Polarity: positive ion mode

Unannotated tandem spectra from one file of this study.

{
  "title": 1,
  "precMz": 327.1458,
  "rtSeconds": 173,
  "MZ": [326.1398, 327.1453],
  "I": [100, 34]
}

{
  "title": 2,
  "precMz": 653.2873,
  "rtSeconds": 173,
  "MZ": [653.2875],
  "I": [100]
}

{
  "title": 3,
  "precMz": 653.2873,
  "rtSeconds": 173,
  "MZ": [328.1559, 265.0873, 297.1138, 237.0921, 233.0610, 297.0819, 90.9608, 474.4121, 504.7006, 253.1622, 106.1261],
  "I": [100, 95, 69, 6, 6, 5, 3, 3, 3, 3, 3]
}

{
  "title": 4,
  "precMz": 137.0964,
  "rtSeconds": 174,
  "MZ": [137.0964],
  "I": [100]
}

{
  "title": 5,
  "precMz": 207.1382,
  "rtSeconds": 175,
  "MZ": [207.1382],
  "I": [100]
}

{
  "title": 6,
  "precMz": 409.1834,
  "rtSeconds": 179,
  "MZ": [409.1834],
  "I": [100]
}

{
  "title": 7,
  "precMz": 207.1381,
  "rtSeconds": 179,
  "MZ": [207.1380],
  "I": [100]
}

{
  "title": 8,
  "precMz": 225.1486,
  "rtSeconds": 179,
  "MZ": [225.1486],
  "I": [100]
}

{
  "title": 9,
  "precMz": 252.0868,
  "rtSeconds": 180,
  "MZ": [252.0870],
  "I": [100]
}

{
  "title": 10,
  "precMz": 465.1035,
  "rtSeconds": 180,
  "MZ": [465.1039],
  "I": [100]
}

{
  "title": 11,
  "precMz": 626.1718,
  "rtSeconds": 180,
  "MZ": [626.1723],
  "I": [100]
}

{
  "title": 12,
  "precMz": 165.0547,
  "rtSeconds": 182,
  "MZ": [165.0547],
  "I": [100]
}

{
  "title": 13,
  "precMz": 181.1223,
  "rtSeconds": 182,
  "MZ": [181.1223],
  "I": [100]
}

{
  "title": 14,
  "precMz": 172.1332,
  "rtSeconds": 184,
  "MZ": [172.1332],
  "I": [100]
}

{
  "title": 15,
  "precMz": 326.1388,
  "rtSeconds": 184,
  "MZ": [326.1388],
  "I": [100]
}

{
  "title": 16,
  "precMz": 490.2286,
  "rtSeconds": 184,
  "MZ": [490.2285],
  "I": [100]
}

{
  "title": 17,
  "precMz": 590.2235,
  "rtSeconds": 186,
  "MZ": [590.2234],
  "I": [100]
}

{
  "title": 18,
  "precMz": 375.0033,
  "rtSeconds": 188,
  "MZ": [375.0032, 373.0088],
  "I": [100, 6]
}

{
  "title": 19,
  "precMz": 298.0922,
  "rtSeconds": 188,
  "MZ": [298.0923],
  "I": [100]
}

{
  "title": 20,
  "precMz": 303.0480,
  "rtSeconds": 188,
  "MZ": [303.0477],
  "I": [100]
}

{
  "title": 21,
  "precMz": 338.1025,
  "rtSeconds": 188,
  "MZ": [338.1025],
  "I": [100]
}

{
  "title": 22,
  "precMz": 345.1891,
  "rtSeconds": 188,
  "MZ": [344.1855, 345.1889],
  "I": [100, 22]
}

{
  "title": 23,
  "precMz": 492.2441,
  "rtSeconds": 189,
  "MZ": [492.2441],
  "I": [100]
}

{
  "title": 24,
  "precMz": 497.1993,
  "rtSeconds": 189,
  "MZ": [497.1993],
  "I": [100]
}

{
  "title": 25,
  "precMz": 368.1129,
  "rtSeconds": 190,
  "MZ": [368.1129],
  "I": [100]
}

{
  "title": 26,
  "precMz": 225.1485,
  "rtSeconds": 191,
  "MZ": [225.1485],
  "I": [100]
}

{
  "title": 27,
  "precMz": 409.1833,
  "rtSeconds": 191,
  "MZ": [409.1833],
  "I": [100]
}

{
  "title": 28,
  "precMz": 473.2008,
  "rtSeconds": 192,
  "MZ": [473.2014],
  "I": [100]
}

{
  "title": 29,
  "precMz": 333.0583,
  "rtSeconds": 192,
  "MZ": [333.0581],
  "I": [100]
}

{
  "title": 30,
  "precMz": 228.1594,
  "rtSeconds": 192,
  "MZ": [228.1594, 227.1643],
  "I": [100, 4]
}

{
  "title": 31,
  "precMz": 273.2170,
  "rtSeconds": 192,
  "MZ": [273.2172],
  "I": [100]
}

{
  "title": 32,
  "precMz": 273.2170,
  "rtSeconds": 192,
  "MZ": [193.1229, 210.1492, 86.0820, 250.9785, 201.2149],
  "I": [100, 75, 37, 36, 34]
}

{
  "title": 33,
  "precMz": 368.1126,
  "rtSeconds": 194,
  "MZ": [368.1125],
  "I": [100]
}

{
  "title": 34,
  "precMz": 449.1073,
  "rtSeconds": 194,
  "MZ": [449.1074],
  "I": [100]
}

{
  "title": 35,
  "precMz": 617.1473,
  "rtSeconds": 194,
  "MZ": [617.1472],
  "I": [100]
}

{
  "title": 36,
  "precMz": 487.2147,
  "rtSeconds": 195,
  "MZ": [487.2148],
  "I": [100]
}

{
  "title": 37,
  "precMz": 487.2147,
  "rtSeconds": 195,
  "MZ": [487.2152, 69.8928, 194.1509, 58.8928, 314.7359, 442.7742, 237.9404, 83.0526],
  "I": [100, 5, 4, 4, 4, 4, 4, 4]
}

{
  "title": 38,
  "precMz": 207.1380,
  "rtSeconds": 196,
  "MZ": [207.1380],
  "I": [100]
}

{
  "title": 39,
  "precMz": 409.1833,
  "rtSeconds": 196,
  "MZ": [409.1834],
  "I": [100]
}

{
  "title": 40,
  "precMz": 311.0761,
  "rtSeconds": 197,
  "MZ": [311.0762],
  "I": [100]
}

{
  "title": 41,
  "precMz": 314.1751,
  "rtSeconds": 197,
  "MZ": [314.1751],
  "I": [100]
}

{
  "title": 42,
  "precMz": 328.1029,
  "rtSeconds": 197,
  "MZ": [328.1028],
  "I": [100]
}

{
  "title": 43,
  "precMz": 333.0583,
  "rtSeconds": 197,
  "MZ": [333.0581, 332.0506],
  "I": [100, 1]
}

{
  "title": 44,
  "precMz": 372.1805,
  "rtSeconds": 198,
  "MZ": [372.1806],
  "I": [100]
}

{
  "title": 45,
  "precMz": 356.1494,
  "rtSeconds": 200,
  "MZ": [356.1493],
  "I": [100]
}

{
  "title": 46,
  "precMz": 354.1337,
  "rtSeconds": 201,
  "MZ": [354.1336],
  "I": [100]
}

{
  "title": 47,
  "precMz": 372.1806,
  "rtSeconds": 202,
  "MZ": [372.1806],
  "I": [100]
}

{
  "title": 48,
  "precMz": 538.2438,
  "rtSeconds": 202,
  "MZ": [538.2438],
  "I": [100]
}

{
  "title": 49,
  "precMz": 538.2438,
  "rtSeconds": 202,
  "MZ": [538.2432, 280.1099, 296.1046, 266.0937, 281.1163, 311.1267, 304.1092, 137.0597, 335.1268, 281.0806, 250.0983, 507.2007, 265.0860, 309.1110, 147.0447, 253.1222, 320.1047, 294.0880, 251.0723, 261.2814, 181.0938, 170.0067],
  "I": [100, 71, 35, 35, 32, 30, 26, 24, 21, 20, 19, 18, 17, 16, 11, 10, 10, 10, 10, 8, 8, 8]
}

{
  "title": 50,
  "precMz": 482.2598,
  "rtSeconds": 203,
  "MZ": [482.2598],
  "I": [100]
}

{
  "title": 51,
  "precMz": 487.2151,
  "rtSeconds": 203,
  "MZ": [487.2152],
  "I": [100]
}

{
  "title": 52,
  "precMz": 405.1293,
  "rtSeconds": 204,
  "MZ": [405.1294],
  "I": [100]
}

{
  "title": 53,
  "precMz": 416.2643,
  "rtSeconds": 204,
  "MZ": [416.2644],
  "I": [100]
}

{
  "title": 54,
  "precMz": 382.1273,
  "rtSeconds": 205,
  "MZ": [382.1279],
  "I": [100]
}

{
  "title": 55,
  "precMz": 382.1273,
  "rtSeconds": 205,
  "MZ": [382.1288, 366.0974, 367.1044, 338.1023, 352.0815, 62.0299, 152.0595],
  "I": [100, 15, 12, 10, 4, 2, 2]
}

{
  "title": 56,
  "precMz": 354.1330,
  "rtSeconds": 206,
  "MZ": [354.1326],
  "I": [100]
}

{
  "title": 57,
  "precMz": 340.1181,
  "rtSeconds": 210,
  "MZ": [340.1183],
  "I": [100]
}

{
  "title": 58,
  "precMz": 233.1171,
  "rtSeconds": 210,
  "MZ": [233.1171],
  "I": [100]
}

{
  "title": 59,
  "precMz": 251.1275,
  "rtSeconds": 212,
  "MZ": [251.1275],
  "I": [100]
}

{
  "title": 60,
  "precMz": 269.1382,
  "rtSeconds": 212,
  "MZ": [269.1380],
  "I": [100]
}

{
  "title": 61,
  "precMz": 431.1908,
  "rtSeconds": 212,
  "MZ": [431.1906],
  "I": [100]
}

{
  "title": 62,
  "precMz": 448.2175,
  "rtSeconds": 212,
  "MZ": [448.2173],
  "I": [100]
}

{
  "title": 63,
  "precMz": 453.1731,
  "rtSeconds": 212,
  "MZ": [453.1727],
  "I": [100]
}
